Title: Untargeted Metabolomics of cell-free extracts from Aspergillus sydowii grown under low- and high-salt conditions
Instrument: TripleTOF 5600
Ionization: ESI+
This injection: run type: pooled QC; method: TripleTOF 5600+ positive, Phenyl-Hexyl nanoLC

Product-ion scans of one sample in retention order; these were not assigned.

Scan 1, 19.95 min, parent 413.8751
119.089 / 17, 129.059 / 11, 130.061 / 9, 133.066 / 24, 135.077 / 17, 225.090 / 15, 226.039 / 9, 285.134 / 13, 321.256 / 18, 327.117 / 11, 329.148 / 11, 339.259 / 11, 355.000 / 11, 355.105 / 26, 360.135 / 15, 361.244 / 15, 371.150 / 8, 371.179 / 17, 373.181 / 100, 373.198 / 32, 379.148 / 44, 396.212 / 12.

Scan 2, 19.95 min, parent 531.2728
119.086 / 100, 133.065 / 21, 157.100 / 3, 205.081 / 2, 235.149 / 5, 243.113 / 4, 263.124 / 13, 275.163 / 4, 279.116 / 3, 307.113 / 3, 397.205 / 4, 411.176 / 4, 513.225 / 3, 531.274 / 14.

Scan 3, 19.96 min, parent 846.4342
119.086 / 57, 135.079 / 19, 147.062 / 2, 281.140 / 20, 295.123 / 3, 397.194 / 2, 415.209 / 100.

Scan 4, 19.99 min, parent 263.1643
105.034 / 51, 121.030 / 6, 123.045 / 3, 135.081 / 6, 139.039 / 22, 152.060 / 2, 167.056 / 6, 175.068 / 5, 195.050 / 18, 197.097 / 2, 213.062 / 3, 217.158 / 67, 219.097 / 4, 219.148 / 2, 220.143 / 5, 221.148 / 4, 222.163 / 16, 245.153 / 100, 255.082 / 6.

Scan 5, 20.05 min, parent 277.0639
59.032 / 2, 75.027 / 4, 91.057 / 3, 117.073 / 22, 121.098 / 3, 135.061 / 3, 135.116 / 3, 147.117 / 5, 149.078 / 4, 149.131 / 3, 157.106 / 3, 159.119 / 3, 175.153 / 2, 187.093 / 3, 199.152 / 3, 203.095 / 2, 217.140 / 100, 219.155 / 51, 231.208 / 3, 235.168 / 4, 259.175 / 4, 277.060 / 3.

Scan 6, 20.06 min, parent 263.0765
105.035 / 40, 121.027 / 9, 123.044 / 20, 139.036 / 100, 139.071 / 9, 149.139 / 14, 161.063 / 20, 167.057 / 38, 195.049 / 22, 195.066 / 14, 212.862 / 12, 217.084 / 29, 217.122 / 12, 217.148 / 96, 219.134 / 26, 220.133 / 12, 221.102 / 38, 222.165 / 22, 239.108 / 24, 245.129 / 17, 245.155 / 66, 245.227 / 31.

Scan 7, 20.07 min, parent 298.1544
60.058 / 22, 133.100 / 3, 178.080 / 5, 215.913 / 3, 263.187 / 3, 265.032 / 9, 266.023 / 9, 269.060 / 3, 280.197 / 3, 280.223 / 7, 282.051 / 100.

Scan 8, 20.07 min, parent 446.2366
73.049 / 1, 100.076 / 5, 115.036 / 5, 123.114 / 3, 124.113 / 14, 133.047 / 2, 147.065 / 7, 156.134 / 2, 159.066 / 25, 208.031 / 3, 232.118 / 50, 256.153 / 27, 288.183 / 14, 341.007 / 7, 341.029 / 4, 341.993 / 2, 342.019 / 31, 342.695 / 2, 430.089 / 9, 446.239 / 100.

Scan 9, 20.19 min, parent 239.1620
105.034 / 10, 115.054 / 5, 133.065 / 11, 143.049 / 5, 161.060 / 100, 178.075 / 4, 193.045 / 3, 193.102 / 19, 197.083 / 2, 203.087 / 6, 219.138 / 5, 221.096 / 57, 221.151 / 5, 239.162 / 24.

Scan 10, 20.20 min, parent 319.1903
133.100 / 9, 151.115 / 9, 187.144 / 8, 193.088 / 11, 195.063 / 9, 201.160 / 11, 207.070 / 14, 207.100 / 17, 219.108 / 9, 243.169 / 16, 243.183 / 10, 254.877 / 10, 255.206 / 29, 261.093 / 16, 261.178 / 10, 265.190 / 8, 273.189 / 9, 273.219 / 37, 283.206 / 24, 301.176 / 14, 301.220 / 100, 319.189 / 41.

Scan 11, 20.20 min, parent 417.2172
91.058 / 8, 119.085 / 100, 120.089 / 62, 121.094 / 19, 123.114 / 3, 133.061 / 4, 135.077 / 12, 136.082 / 3, 149.019 / 3, 151.072 / 3, 216.106 / 2, 228.958 / 2, 355.058 / 7, 355.074 / 4, 371.186 / 5, 399.290 / 7, 399.340 / 3, 417.223 / 9.

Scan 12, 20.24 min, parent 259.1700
57.073 / 3, 71.087 / 5, 95.089 / 2, 101.060 / 12, 111.045 / 18, 129.055 / 100, 147.065 / 21, 175.108 / 2, 185.118 / 3, 189.125 / 14, 241.161 / 3, 241.180 / 4, 259.166 / 12.

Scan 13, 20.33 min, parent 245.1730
109.050 / 4, 139.107 / 16, 157.037 / 5, 157.115 / 5, 157.999 / 5, 158.970 / 5, 185.124 / 5, 187.031 / 2, 199.003 / 17, 245.175 / 100.

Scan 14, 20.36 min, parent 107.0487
61.031 / 100, 89.061 / 15, 107.050 / 24.

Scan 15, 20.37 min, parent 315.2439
125.103 / 6, 135.114 / 7, 136.119 / 5, 139.109 / 22, 140.116 / 7, 167.109 / 7, 173.107 / 11, 182.128 / 14, 227.093 / 6, 227.139 / 5, 241.205 / 6, 251.214 / 6, 261.211 / 7, 261.224 / 12, 269.189 / 24, 269.210 / 7, 273.873 / 9, 277.221 / 8, 279.224 / 100, 295.230 / 22, 297.228 / 54, 315.247 / 6.

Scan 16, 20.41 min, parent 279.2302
149.023 / 100, 205.086 / 10, 217.142 / 2, 219.155 / 4, 221.157 / 2, 279.230 / 11.

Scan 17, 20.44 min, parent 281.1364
107.084 / 11, 109.100 / 10, 129.055 / 20, 133.064 / 44, 133.095 / 11, 135.082 / 89, 147.061 / 18, 149.027 / 18, 150.030 / 31, 151.026 / 25, 221.160 / 23, 221.196 / 10, 227.179 / 8, 235.142 / 22, 239.099 / 8, 240.171 / 14, 245.147 / 10, 245.161 / 9, 263.124 / 9, 263.165 / 17, 263.202 / 100, 264.232 / 16.

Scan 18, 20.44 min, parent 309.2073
151.077 / 5, 165.100 / 3, 193.161 / 4, 202.110 / 3, 203.117 / 3, 217.139 / 4, 218.139 / 8, 219.145 / 43, 221.157 / 62, 247.170 / 11, 249.179 / 6, 258.858 / 4, 263.199 / 14, 263.210 / 5, 267.194 / 11, 267.206 / 7, 272.884 / 4, 273.181 / 5, 290.889 / 6, 291.194 / 18, 291.230 / 5, 309.203 / 100.

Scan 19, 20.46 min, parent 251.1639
105.034 / 10, 121.028 / 51, 139.039 / 100, 149.023 / 68, 157.105 / 8, 163.073 / 24, 177.048 / 21, 195.068 / 18, 219.156 / 35, 223.142 / 28, 233.132 / 15, 233.196 / 27.

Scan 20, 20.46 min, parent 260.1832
91.054 / 4, 135.061 / 2, 149.080 / 2, 187.098 / 2, 213.105 / 2, 217.140 / 100, 219.157 / 77, 260.183 / 21.

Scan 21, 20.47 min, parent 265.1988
91.056 / 4, 119.085 / 2, 149.080 / 2, 217.141 / 100, 219.156 / 95, 237.165 / 3, 245.172 / 23, 247.187 / 17, 265.200 / 26.

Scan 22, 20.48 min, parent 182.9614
80.995 / 5, 97.970 / 18, 98.984 / 15, 105.034 / 59, 109.026 / 6, 125.967 / 3, 126.949 / 3, 127.016 / 31, 127.038 / 3, 137.058 / 10, 137.964 / 36, 138.972 / 19, 140.964 / 3, 141.935 / 13, 141.959 / 100, 147.118 / 3, 153.957 / 3, 155.048 / 49, 165.091 / 3, 165.130 / 3, 165.167 / 2, 182.962 / 29.

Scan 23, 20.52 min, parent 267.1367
105.035 / 5, 119.086 / 4, 133.063 / 4, 137.058 / 4, 161.054 / 4, 203.176 / 4, 208.971 / 5, 211.099 / 5, 217.127 / 5, 218.141 / 14, 219.140 / 89, 220.155 / 4, 220.168 / 9, 221.156 / 100, 221.187 / 6, 225.120 / 5, 231.213 / 4, 247.172 / 27, 249.119 / 9, 249.132 / 4, 249.186 / 17, 267.139 / 4.

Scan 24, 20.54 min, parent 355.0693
73.051 / 4, 101.019 / 2, 119.087 / 6, 135.080 / 3, 145.098 / 3, 157.104 / 4, 175.109 / 3, 185.091 / 4, 203.110 / 4, 207.101 / 6, 250.973 / 3, 254.864 / 4, 267.000 / 43, 295.899 / 3, 297.199 / 4, 297.214 / 2, 310.199 / 2, 319.208 / 3, 337.137 / 3, 337.236 / 3, 337.284 / 2, 355.070 / 100.

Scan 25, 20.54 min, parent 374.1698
60.058 / 17, 73.048 / 5, 191.972 / 12, 219.178 / 3, 254.101 / 10, 266.190 / 3, 267.998 / 6, 268.025 / 3, 268.999 / 31, 269.993 / 27, 270.014 / 3, 287.011 / 4, 288.012 / 4, 310.119 / 2, 311.141 / 2, 311.245 / 2, 328.153 / 5, 333.122 / 7, 356.052 / 4, 356.223 / 4, 357.079 / 4, 358.069 / 100.

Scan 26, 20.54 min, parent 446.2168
73.047 / 8, 105.072 / 15, 147.065 / 15, 148.068 / 10, 208.027 / 6, 325.980 / 4, 325.992 / 6, 341.011 / 10, 341.039 / 4, 342.021 / 100, 429.202 / 10, 430.079 / 16.

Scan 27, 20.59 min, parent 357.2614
69.068 / 1, 73.049 / 1, 115.037 / 2, 115.050 / 3, 157.104 / 1, 181.128 / 1, 189.163 / 1, 191.175 / 2, 209.127 / 2, 250.162 / 2, 257.196 / 3, 266.994 / 1, 267.009 / 2, 268.994 / 5, 269.011 / 4, 269.204 / 1, 279.185 / 1, 311.201 / 1, 339.224 / 9, 341.017 / 2, 341.035 / 1, 357.264 / 100.

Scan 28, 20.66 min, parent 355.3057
60.058 / 26, 73.052 / 13, 135.092 / 5, 143.085 / 7, 157.104 / 7, 161.095 / 15, 185.094 / 5, 207.105 / 19, 256.222 / 7, 266.999 / 100, 268.048 / 5, 277.194 / 5, 279.227 / 5, 281.052 / 9, 285.007 / 8, 299.145 / 11, 309.196 / 14, 310.201 / 6, 314.132 / 6, 337.166 / 6, 337.199 / 6, 337.246 / 9.

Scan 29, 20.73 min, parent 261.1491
91.055 / 4, 105.034 / 4, 173.012 / 3, 173.098 / 3, 215.142 / 3, 217.142 / 12, 218.142 / 100, 219.156 / 9, 220.159 / 78, 238.165 / 2, 243.139 / 2.

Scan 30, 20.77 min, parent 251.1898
91.049 / 3, 118.080 / 3, 121.026 / 5, 139.038 / 24, 147.120 / 3, 149.022 / 17, 161.096 / 23, 162.100 / 36, 163.101 / 47, 176.115 / 5, 177.055 / 9, 177.120 / 11, 178.125 / 8, 181.071 / 3, 191.152 / 3, 209.097 / 4, 217.141 / 3, 219.158 / 9, 233.135 / 14, 233.185 / 9, 235.120 / 3, 251.190 / 100.

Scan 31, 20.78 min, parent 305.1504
149.137 / 10, 161.136 / 5, 171.113 / 5, 181.122 / 5, 189.132 / 22, 191.179 / 7, 199.064 / 16, 215.176 / 5, 217.062 / 93, 217.146 / 39, 229.069 / 12, 229.164 / 11, 241.188 / 11, 259.173 / 5, 259.207 / 17, 259.234 / 10, 268.881 / 6, 269.199 / 15, 287.127 / 5, 287.202 / 21, 287.238 / 6, 305.153 / 100.

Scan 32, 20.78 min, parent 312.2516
60.057 / 23, 150.132 / 9, 159.132 / 12, 161.094 / 9, 197.043 / 3, 207.032 / 7, 211.119 / 10, 229.223 / 7, 249.189 / 56, 258.181 / 34, 266.215 / 4, 270.899 / 12, 271.109 / 8, 271.265 / 49, 276.231 / 4, 277.210 / 10, 277.224 / 12, 294.217 / 100, 295.175 / 29.

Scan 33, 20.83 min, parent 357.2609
73.050 / 2, 115.040 / 2, 201.083 / 2, 227.095 / 2, 247.177 / 1, 247.248 / 2, 252.087 / 1, 253.191 / 2, 265.259 / 2, 266.998 / 2, 268.009 / 1, 268.997 / 4, 275.208 / 1, 283.161 / 1, 299.127 / 2, 321.253 / 3, 324.986 / 6, 339.195 / 3, 339.228 / 1, 339.285 / 2, 341.013 / 16, 357.261 / 100.

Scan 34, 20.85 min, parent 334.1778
124.109 / 3, 136.052 / 6, 171.118 / 4, 173.061 / 6, 204.069 / 2, 225.162 / 2, 241.198 / 3, 243.207 / 2, 253.196 / 100, 271.207 / 98, 299.199 / 12, 317.212 / 6, 334.179 / 21.

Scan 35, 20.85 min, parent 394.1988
60.056 / 2, 71.087 / 1, 124.117 / 1, 132.098 / 2, 136.052 / 25, 145.103 / 2, 159.062 / 5, 162.066 / 1, 216.065 / 2, 218.131 / 11, 235.095 / 1, 261.166 / 3, 277.216 / 2, 290.083 / 1, 300.183 / 36, 321.091 / 4, 335.135 / 1, 335.152 / 10, 336.112 / 6, 343.013 / 8, 377.262 / 14, 394.200 / 100.

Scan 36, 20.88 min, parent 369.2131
99.081 / 8, 147.065 / 3, 149.133 / 3, 163.058 / 4, 239.088 / 3, 270.244 / 12, 277.219 / 7, 281.046 / 5, 281.057 / 4, 281.141 / 4, 295.143 / 12, 309.180 / 6, 313.119 / 8, 313.155 / 69, 323.112 / 3, 323.177 / 4, 328.148 / 4, 333.198 / 4, 351.163 / 4, 351.212 / 17, 351.261 / 5, 369.217 / 100.

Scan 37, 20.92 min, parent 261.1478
91.055 / 3, 105.035 / 4, 145.066 / 8, 173.013 / 4, 187.148 / 3, 215.141 / 4, 217.141 / 14, 218.143 / 100, 219.156 / 11, 220.159 / 85, 231.174 / 2, 238.167 / 2, 243.135 / 3.

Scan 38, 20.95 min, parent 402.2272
117.051 / 3, 119.085 / 100, 135.082 / 24, 173.101 / 3, 251.130 / 52, 283.261 / 8, 349.272 / 2, 356.214 / 12, 385.195 / 36, 385.220 / 2, 402.230 / 25.

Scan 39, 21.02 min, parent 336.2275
60.056 / 37, 60.062 / 24, 159.122 / 15, 174.951 / 22, 195.064 / 14, 208.066 / 51, 213.190 / 14, 214.055 / 21, 216.057 / 37, 221.114 / 14, 255.204 / 15, 272.206 / 16, 273.227 / 44, 277.063 / 16, 277.114 / 16, 279.010 / 89, 292.104 / 23, 295.212 / 17, 318.248 / 26, 319.227 / 100, 319.245 / 42, 321.094 / 71.

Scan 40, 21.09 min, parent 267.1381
91.054 / 5, 92.057 / 3, 129.070 / 4, 147.081 / 29, 179.113 / 3, 207.116 / 9, 211.101 / 2, 217.140 / 7, 218.144 / 9, 219.141 / 100, 220.157 / 10, 221.085 / 6, 221.156 / 96, 225.108 / 3, 226.083 / 3, 231.128 / 4, 239.165 / 3, 247.172 / 36, 249.127 / 9, 249.187 / 33, 249.220 / 6, 267.141 / 40.

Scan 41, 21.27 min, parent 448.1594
60.059 / 61, 74.047 / 4, 147.069 / 5, 148.068 / 15, 149.069 / 4, 149.863 / 5, 210.023 / 6, 284.134 / 4, 342.025 / 22, 343.012 / 50, 344.013 / 100, 344.040 / 12, 366.092 / 4, 407.182 / 2, 411.097 / 7, 430.201 / 5, 432.074 / 31, 432.102 / 11.

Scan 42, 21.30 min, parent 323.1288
179.055 / 3, 193.065 / 30, 214.130 / 6, 231.082 / 3, 233.059 / 5, 233.104 / 3, 235.152 / 2, 235.174 / 3, 242.137 / 2, 249.094 / 3, 259.072 / 10, 267.150 / 14, 273.193 / 3, 277.088 / 100, 305.151 / 2, 305.168 / 5, 305.207 / 3, 305.244 / 10, 306.188 / 2.

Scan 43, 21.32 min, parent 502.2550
60.059 / 100, 60.085 / 9, 119.085 / 10, 152.140 / 8, 189.085 / 12, 225.120 / 7, 309.268 / 8, 386.172 / 4, 411.143 / 9, 415.124 / 5, 420.124 / 5, 442.787 / 5, 443.821 / 25, 457.230 / 5, 484.328 / 24.

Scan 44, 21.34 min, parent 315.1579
138.998 / 2, 147.115 / 2, 177.131 / 2, 185.125 / 7, 201.854 / 4, 209.153 / 6, 223.067 / 8, 227.236 / 4, 255.871 / 2, 259.849 / 2, 259.862 / 2, 259.894 / 2, 269.180 / 2, 273.883 / 5, 279.229 / 8, 280.238 / 7, 281.042 / 2, 287.203 / 2, 297.152 / 2, 297.182 / 7, 297.260 / 2, 315.158 / 100.

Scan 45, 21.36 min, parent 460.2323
91.058 / 3, 107.092 / 3, 119.085 / 100, 129.057 / 3, 135.079 / 9, 175.061 / 6, 251.139 / 3, 309.125 / 6, 332.101 / 3, 337.109 / 8, 337.134 / 6, 347.110 / 3, 396.135 / 4, 441.807 / 4, 442.196 / 4, 443.202 / 76, 443.250 / 4.

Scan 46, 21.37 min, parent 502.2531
60.058 / 100, 135.079 / 8, 357.154 / 10.

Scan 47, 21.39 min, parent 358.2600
109.099 / 1, 115.038 / 3, 126.128 / 18, 168.178 / 13, 182.192 / 19, 191.107 / 5, 200.202 / 6, 220.145 / 3, 270.288 / 3, 323.259 / 6, 341.082 / 1, 341.191 / 1, 358.260 / 100.

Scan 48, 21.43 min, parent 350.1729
123.115 / 2, 124.113 / 8, 136.052 / 60, 162.067 / 3, 218.130 / 4, 256.155 / 13, 286.170 / 2, 350.174 / 100.

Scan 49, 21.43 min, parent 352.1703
123.118 / 3, 124.111 / 6, 136.052 / 2, 137.052 / 1, 138.050 / 52, 164.066 / 3, 220.124 / 1, 256.156 / 11, 352.171 / 100.

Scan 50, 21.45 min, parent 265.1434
91.055 / 3, 149.023 / 9, 217.141 / 100, 219.157 / 92, 237.168 / 3, 245.173 / 28, 247.190 / 17.

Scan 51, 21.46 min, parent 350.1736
123.117 / 3, 124.113 / 9, 136.053 / 67, 162.068 / 3, 218.132 / 4, 256.156 / 13, 350.174 / 100.

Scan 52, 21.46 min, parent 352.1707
123.120 / 2, 124.112 / 7, 136.048 / 2, 138.049 / 59, 164.067 / 3, 220.128 / 5, 256.155 / 15, 352.171 / 100.

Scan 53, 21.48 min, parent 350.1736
123.118 / 3, 124.113 / 9, 136.052 / 59, 162.065 / 3, 218.130 / 4, 256.154 / 12, 286.171 / 2, 350.174 / 100.

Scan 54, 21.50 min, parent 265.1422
91.055 / 3, 135.062 / 2, 149.024 / 9, 217.141 / 100, 219.157 / 87, 237.166 / 2, 245.172 / 26, 247.188 / 14.

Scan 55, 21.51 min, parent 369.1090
57.074 / 1, 105.066 / 15, 121.065 / 3, 147.064 / 8, 270.242 / 21, 281.035 / 5, 281.044 / 11, 311.138 / 3, 313.159 / 17, 323.116 / 6, 323.164 / 26, 351.109 / 9, 351.135 / 6, 351.187 / 6, 353.147 / 9, 369.105 / 100.

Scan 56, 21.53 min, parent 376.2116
209.138 / 8, 237.108 / 7, 243.218 / 9, 269.998 / 7, 271.997 / 16, 288.156 / 7, 288.175 / 10, 289.063 / 10, 293.878 / 5, 305.087 / 5, 323.014 / 100, 325.348 / 3, 335.095 / 8, 335.167 / 3, 337.109 / 5, 341.034 / 5, 342.009 / 5, 360.046 / 3, 360.059 / 5, 360.069 / 37.

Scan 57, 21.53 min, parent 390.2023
60.058 / 100, 89.062 / 4, 282.049 / 6, 349.127 / 7, 372.244 / 4, 390.207 / 8.

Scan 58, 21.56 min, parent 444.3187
89.062 / 2, 133.088 / 8, 147.076 / 3, 165.091 / 12, 199.076 / 27, 209.118 / 7, 233.191 / 4, 253.141 / 2, 277.209 / 4, 299.164 / 46, 315.177 / 100, 321.146 / 2, 321.236 / 7, 399.248 / 52, 427.307 / 47.

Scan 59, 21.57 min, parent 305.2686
57.073 / 11, 63.048 / 4, 71.090 / 2, 85.105 / 14, 89.061 / 72, 133.083 / 29, 151.097 / 100, 171.058 / 5, 189.127 / 31, 205.089 / 11, 217.132 / 14, 217.148 / 22, 219.155 / 11, 223.153 / 8, 227.108 / 7, 243.232 / 21, 287.172 / 44, 287.207 / 6.

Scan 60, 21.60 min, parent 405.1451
105.071 / 91, 113.060 / 44, 114.063 / 10, 121.062 / 4, 141.092 / 100, 142.094 / 59, 199.134 / 6, 200.140 / 6, 317.110 / 4, 323.015 / 34, 323.039 / 8, 341.026 / 8, 359.172 / 3, 359.192 / 3, 388.238 / 4, 388.254 / 6, 405.151 / 9.

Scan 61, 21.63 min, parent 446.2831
60.058 / 6, 73.048 / 4, 147.065 / 6, 148.062 / 4, 208.029 / 4, 324.984 / 3, 325.981 / 5, 341.018 / 26, 342.017 / 100, 356.077 / 3, 360.024 / 3, 429.306 / 3, 430.085 / 15, 430.116 / 4, 446.284 / 2.

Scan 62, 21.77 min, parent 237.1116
91.056 / 3, 149.079 / 3, 181.050 / 2, 209.120 / 3, 217.141 / 88, 219.158 / 100, 237.112 / 13.

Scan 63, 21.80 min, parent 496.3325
91.054 / 5, 149.078 / 3, 161.096 / 3, 162.100 / 4, 163.102 / 2, 163.113 / 2, 203.104 / 3, 217.140 / 92, 218.142 / 100, 219.156 / 60, 220.159 / 65, 241.215 / 2, 280.144 / 3, 291.213 / 3, 318.150 / 3, 336.194 / 3, 441.807 / 6, 442.799 / 87, 454.325 / 5, 460.821 / 4, 480.290 / 3, 496.330 / 35.
